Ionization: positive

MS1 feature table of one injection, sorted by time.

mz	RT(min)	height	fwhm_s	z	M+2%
178.991	19.06	1.2e1	16	-	-
179.066	19.08	1.0e1	4	-	-
223.990	19.08	6.1e0	9	-	-
343.821	19.10	2.0e1	9	-	-
262.870	19.10	1.0e1	12	-	-
433.740	19.10	8.1e0	13	-	-
538.732	19.10	4.1e0	6	-	-
159.967	19.11	1.2e1	6	-	-
518.700	19.11	8.1e0	8	-	-
695.577	19.11	4.1e0	4	-	-
161.969	19.13	1.9e1	28	-	-
112.958	19.13	1.2e1	7	-	-
385.836	19.13	1.2e1	7	-	-
577.633	19.15	9.1e0	6	-	-
107.949	19.15	5.1e0	6	-	-
163.943	19.16	1.8e1	11	-	-
155.969	19.16	1.2e1	11	-	-
609.619	19.16	6.1e0	6	-	-
383.828	19.18	1.6e1	9	-	-
262.870	19.18	1.0e1	12	-	-
127.974	19.18	6.1e0	10	-	-
349.806	19.18	5.1e0	6	-	-
142.961	19.20	1.3e1	8	-	-
637.611	19.20	7.0e0	5	-	-
360.811	19.20	5.3e0	7	-	-
153.961	19.22	6.1e0	6	-	-
610.614	19.22	6.1e0	13	-	-
153.121	19.22	5.8e0	14	-	-
513.731	19.22	5.1e0	9	-	-
370.801	19.22	4.1e0	6	-	-
201.015	19.23	7.1e0	12	-	-
387.840	19.23	6.1e0	9	-	-
178.987	19.23	5.8e0	7	-	-
298.082	19.25	1.4e1	7	-	-
188.978	19.25	1.4e1	9	-	-
250.859	19.25	1.1e1	9	-	-
244.886	19.25	7.1e0	7	-	-
112.953	19.25	5.1e0	10	-	-
343.816	19.28	1.6e1	13	-	-
282.057	19.30	5.7e0	8	-	-
120.942	19.30	4.1e0	11	-	-
737.551	19.30	3.8e0	9	-	-
146.957	19.32	2.4e1	11	-	-
110.978	19.32	9.7e0	5	-	-
486.738	19.32	4.1e0	6	-	-
341.806	19.33	1.6e1	12	-	-
381.838	19.33	1.2e1	9	-	-
338.810	19.33	1.0e1	17	-	-
187.987	19.33	9.1e0	10	-	-
405.744	19.35	1.5e1	5	-	-
342.817	19.35	1.5e1	9	-	-
178.991	19.35	1.2e1	4	-	-
108.964	19.35	7.1e0	6	-	-
161.969	19.37	2.0e1	8	-	-
383.839	19.37	1.4e1	10	-	-
142.957	19.37	1.1e1	4	-	-
128.032	19.37	8.1e0	8	-	-
250.862	19.39	1.0e1	5	-	-
421.908	19.39	5.9e0	8	-	-
258.874	19.40	1.5e1	10	-	-
344.810	19.40	1.5e1	4	-	-
109.966	19.40	5.1e0	6	-	-
600.663	19.40	5.1e0	5	-	-
